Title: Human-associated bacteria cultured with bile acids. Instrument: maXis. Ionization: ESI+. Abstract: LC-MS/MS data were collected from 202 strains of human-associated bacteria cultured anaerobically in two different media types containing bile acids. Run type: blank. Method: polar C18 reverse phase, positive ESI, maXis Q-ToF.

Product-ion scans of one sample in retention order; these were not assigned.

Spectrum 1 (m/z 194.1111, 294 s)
78.034 69
83.087 100
95.051 78
107.047 443
108.054 88
122.992 95
135.043 999
136.048 184
166.865 62
175.027 57

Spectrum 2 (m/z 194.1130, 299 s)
81.032 44
93.043 35
98.971 51
99.009 59
107.048 999
108.053 59
118.911 49
126.970 57
135.044 856
136.044 48
146.059 55
149.104 65
151.099 69
175.084 61

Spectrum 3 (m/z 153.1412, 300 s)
77.042 121
84.956 51
96.081 72
99.981 88
113.059 114
125.105 167
126.018 121
141.949 102
153.139 999

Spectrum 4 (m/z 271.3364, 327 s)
85.106 56
102.127 121
114.128 30
185.210 58
186.221 999
187.222 155
224.938 38

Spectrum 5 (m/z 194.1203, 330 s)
79.056 80
84.080 63
85.945 75
107.047 928
121.026 136
135.044 999
136.050 200
141.973 88
149.131 60
151.115 86
169.079 58
171.033 75
184.035 61

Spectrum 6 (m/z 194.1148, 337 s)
80.992 100
91.055 87
107.048 546
108.044 69
120.079 48
135.044 999
136.045 156
150.961 48
157.979 93
163.010 67
170.915 44
186.986 50

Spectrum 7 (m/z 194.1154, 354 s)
78.926 73
95.060 52
107.049 694
108.959 69
110.033 52
134.944 89
135.044 999
136.046 131
137.092 96
151.054 93
154.072 66
160.910 127
163.063 54
169.992 58
194.115 67

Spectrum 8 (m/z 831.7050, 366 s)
90.975 66
128.951 101
148.008 85
184.073 999
185.075 237
200.949 62
216.921 60
226.952 103
245.090 79
264.931 58
278.879 66
278.915 69
292.974 68
294.875 143
312.842 60
321.147 64
327.776 73
346.893 79
392.798 85
400.979 53
437.182 64
438.929 75
456.783 90
480.863 81
524.199 75
526.851 88
535.513 62
577.912 75
617.102 79
647.019 81
653.103 92
703.951 68
727.781 54
751.886 62
800.730 68
827.644 56

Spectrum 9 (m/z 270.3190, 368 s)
81.066 111
86.063 104
102.128 79
186.221 441
213.140 72
222.133 99
224.141 90
231.144 75
234.094 61
268.320 50
270.316 999

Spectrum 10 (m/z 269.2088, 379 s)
102.124 283
119.084 268
186.221 999
187.225 299
209.118 252
219.056 260
229.951 157

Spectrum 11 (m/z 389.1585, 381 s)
91.054 186
131.135 47
167.090 41
204.917 46
211.022 309
212.022 56
213.018 129
229.035 430
230.041 78
230.081 96
231.038 49
235.074 80
247.044 999
248.045 217
249.051 92
255.066 55
271.019 38
287.055 504
288.054 163
305.071 132
306.070 72
307.063 52
322.842 77
323.079 370
324.079 114
325.253 44
326.070 44
330.085 37
333.171 61
342.808 56
351.183 58
355.256 43
387.249 53

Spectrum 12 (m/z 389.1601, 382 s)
83.050 72
90.976 68
91.052 328
151.079 74
153.069 78
164.918 62
169.098 213
184.069 76
184.887 85
186.914 66
211.020 345
213.017 111
229.036 912
229.070 64
230.065 87
235.058 76
247.046 999
248.050 320
249.043 163
265.050 66
265.268 72
271.024 66
287.057 535
288.053 93
303.057 111
305.069 363
305.980 80
306.072 126
316.197 62
323.080 326
323.216 68
324.005 68
324.079 62
325.062 118
326.068 87
386.300 70

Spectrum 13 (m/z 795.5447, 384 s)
135.000 104
140.071 101
184.073 72
186.077 99
204.092 81
226.952 227
265.925 106
316.209 91
318.978 141
329.076 131
336.934 106
364.960 57
399.088 79
419.244 81
421.664 69
436.866 59
454.180 69
456.837 155
498.831 86
521.102 84
523.474 168
542.485 81
557.026 81
584.791 79
606.389 52
614.550 86
653.542 91
665.057 62
666.503 141
716.853 116
721.464 76
725.545 197
758.033 109
758.772 79
793.499 81
795.542 999

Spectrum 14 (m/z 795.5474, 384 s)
120.989 521
128.947 999
140.954 535
146.982 675
158.961 422
174.951 521
184.071 971
184.896 436
185.073 703
200.950 872
252.971 535
312.860 717
317.076 506
324.877 521
330.911 746
385.811 535
386.895 577
394.947 521
400.895 478
422.935 830
454.980 492
472.894 478
482.309 521
566.267 563
573.881 450
586.972 521
592.794 563
630.601 732
664.996 436
710.449 591
731.056 464
735.018 464
737.574 478
760.089 535
793.408 633
793.510 859

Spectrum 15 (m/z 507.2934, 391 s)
122.948 65
132.846 63
133.098 53
135.003 56
140.072 52
158.961 62
170.963 65
184.070 133
202.014 38
215.093 103
225.879 40
243.093 50
252.118 62
282.846 84
303.202 29
307.141 57
321.116 49
335.223 34
359.229 69
375.220 50
389.007 59
391.224 62
431.171 41
447.349 35
505.357 57
507.292 999

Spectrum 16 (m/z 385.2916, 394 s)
147.973 16
149.047 17
167.066 17
184.083 17
184.886 49
207.029 33
223.062 108
224.070 25
225.039 58
248.050 18
281.048 14
283.032 20
285.007 15
299.060 79
319.220 20
345.231 14
362.307 16
371.460 17
383.264 16
383.301 23
385.292 999

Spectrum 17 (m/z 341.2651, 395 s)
79.054 61
85.101 43
87.063 36
95.086 50
96.995 61
107.081 34
127.037 41
140.070 77
153.092 50
156.171 57
157.062 42
211.071 48
269.132 42
339.181 43
341.266 999

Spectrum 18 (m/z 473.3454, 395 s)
81.070 53
184.888 32
200.950 134
225.011 32
242.842 33
279.019 27
283.260 27
305.158 35
337.268 34
343.220 33
345.237 44
357.197 36
391.223 36
412.312 53
473.346 999

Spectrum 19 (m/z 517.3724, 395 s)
90.977 50
102.090 39
128.959 153
174.904 51
184.883 94
200.951 44
209.130 40
226.955 43
244.991 69
290.854 109
315.200 44
358.831 39
379.232 44
424.319 36
459.316 33
460.352 34
511.986 36
515.349 66
517.372 999

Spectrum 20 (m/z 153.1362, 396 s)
96.082 151
111.088 70
112.096 42
153.138 999

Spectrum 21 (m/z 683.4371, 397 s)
90.976 39
128.950 64
158.961 66
224.877 62
227.111 77
265.219 93
274.000 53
281.293 57
299.059 62
339.139 55
344.764 60
347.219 53
362.851 101
415.077 46
419.806 99
443.111 79
443.224 46
452.766 59
477.181 55
499.161 46
595.161 62
624.264 82
650.377 49
651.906 53
652.420 46
662.626 46
680.411 51
683.435 999

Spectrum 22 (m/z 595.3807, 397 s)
90.972 57
150.042 69
155.011 56
184.890 92
184.971 51
211.040 56
216.943 51
239.082 62
242.843 44
252.878 123
263.151 63
264.925 41
296.255 63
311.295 57
320.867 48
325.121 65
326.803 48
341.276 48
343.081 38
346.782 47
349.233 60
352.819 39
353.968 66
361.329 56
388.202 50
469.232 65
478.202 62
481.999 57
506.026 54
510.288 56
511.091 44
562.356 54
579.135 45
592.395 50
593.390 38
595.383 999

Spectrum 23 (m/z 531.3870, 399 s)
90.978 123
190.918 63
200.952 152
201.953 46
215.212 54
237.163 52
245.140 109
252.874 41
256.266 58
262.877 85
264.872 66
264.922 73
284.793 60
353.086 47
378.921 60
409.110 63
431.245 70
479.149 57
497.302 62
522.673 43
529.363 120
531.387 999

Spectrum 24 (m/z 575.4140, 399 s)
128.951 58
147.038 53
158.966 75
185.129 55
185.879 30
191.031 44
196.983 49
200.954 106
224.890 59
238.900 49
291.120 52
302.034 52
324.878 44
343.231 50
344.791 46
346.790 103
437.317 32
457.025 43
462.914 89
513.235 43
573.340 55
573.439 34
573.665 60
575.417 999

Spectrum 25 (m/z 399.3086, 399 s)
97.027 38
121.102 39
128.954 32
163.042 33
264.131 24
299.217 37
397.291 122
399.311 999

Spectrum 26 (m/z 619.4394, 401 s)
191.956 58
200.969 32
204.955 31
216.923 50
227.911 31
236.236 29
236.847 31
243.905 31
249.103 29
264.268 77
285.075 42
299.172 43
312.003 31
329.957 36
333.950 58
335.222 36
345.229 30
351.971 49
356.870 32
360.329 46
413.976 42
414.960 39
415.969 44
425.407 34
435.980 34
455.989 131
457.979 29
476.023 46
478.001 183
479.968 45
520.000 35
540.003 246
558.015 133
581.487 30
616.290 32
619.440 999

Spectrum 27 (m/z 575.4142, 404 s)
184.885 38
200.950 30
238.944 14
243.943 14
245.857 28
264.924 16
272.255 10
276.092 16
292.305 21
312.248 12
330.785 17
343.212 14
346.789 11
355.867 24
480.281 13
510.309 24
524.824 9
528.336 14
566.619 9
572.568 23
573.119 16
573.316 13
575.413 999

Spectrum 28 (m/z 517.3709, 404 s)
83.056 109
83.084 100
90.975 59
128.955 100
184.884 159
217.921 96
222.888 76
223.059 253
225.046 288
236.976 70
238.880 87
252.874 70
258.182 59
258.270 122
264.271 50
265.177 92
275.284 81
277.216 70
283.263 76
284.266 74
291.167 76
381.195 89
406.791 59
436.349 57
459.342 79
472.129 70
513.501 96
513.893 65
514.509 150
515.341 133
515.440 65
517.371 999

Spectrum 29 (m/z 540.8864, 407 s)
90.978 71
128.954 62
135.001 43
144.047 56
184.897 86
200.952 999
202.958 54
203.065 37
206.191 56
225.055 73
226.875 111
252.876 100
256.263 208
257.267 46
274.187 57
279.869 54
282.284 46
283.259 193
284.285 62
288.966 66
310.280 54
311.248 59
311.291 242
312.300 76
336.916 57
371.212 36
447.249 32
507.279 49
537.368 54
538.263 52
538.335 49
538.533 56

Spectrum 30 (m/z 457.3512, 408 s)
125.059 46
182.890 28
184.893 216
202.895 31
206.916 28
218.920 78
224.117 43
237.112 43
240.237 48
250.175 41
252.874 84
262.170 41
266.174 58
269.134 46
289.130 49
319.014 61
319.045 58
353.041 35
369.223 29
455.300 44
455.336 31
457.354 999

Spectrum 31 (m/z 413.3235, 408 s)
80.947 521
92.058 666
117.067 724
119.082 564
135.071 478
139.117 796
230.984 622
262.895 868
275.128 608
281.135 333
305.830 579
343.236 999
371.254 362

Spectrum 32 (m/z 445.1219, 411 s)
90.975 30
128.956 39
158.963 64
225.057 63
243.943 33
259.172 39
377.256 44
397.282 44
398.191 33
404.189 53
443.177 44
443.295 144
443.336 999
443.401 47

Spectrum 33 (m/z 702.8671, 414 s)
90.976 74
124.998 58
158.962 218
184.072 999
185.073 81
226.950 665
227.962 41
294.859 42
320.859 31
362.928 76
430.913 32

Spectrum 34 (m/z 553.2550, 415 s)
85.100 54
90.975 86
114.067 41
158.967 38
169.118 43
198.953 54
226.953 109
244.952 38
252.272 38
283.268 60
303.031 40
311.301 52
350.962 21
353.265 53
368.880 28
370.985 46
374.906 36
404.745 38
419.190 116
420.180 50
533.374 40
550.319 23
550.619 134
551.120 27
551.346 41
551.628 116
553.256 999

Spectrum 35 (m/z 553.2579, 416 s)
89.057 90
123.120 81
158.962 125
175.033 42
216.925 154
225.058 57
226.960 107
238.926 49
240.239 61
242.245 47
284.269 64
306.209 34
311.297 210
324.147 41
329.209 63
347.203 56
354.244 76
359.097 54
377.236 44
385.182 54
419.177 142
428.215 63
505.335 64
534.338 35
547.005 34
550.276 61
550.394 44
550.626 247
550.722 64
551.632 81
553.259 999

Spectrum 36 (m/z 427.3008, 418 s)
80.944 58
90.976 649
107.049 60
137.097 90
158.963 629
164.057 37
184.889 125
185.151 54
224.879 66
226.952 292
233.013 60
277.138 32
291.042 36
315.118 36
317.121 40
343.208 43
357.201 47
372.195 48
378.242 39
380.430 52
397.294 27
399.298 58
425.289 442
427.306 999

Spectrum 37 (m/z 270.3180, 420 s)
88.073 24
102.094 18
102.125 20
103.126 16
106.085 24
114.124 15
116.102 12
130.157 21
152.139 24
184.207 46
186.223 286
187.225 79
188.222 19
224.163 28
254.249 18
270.315 999
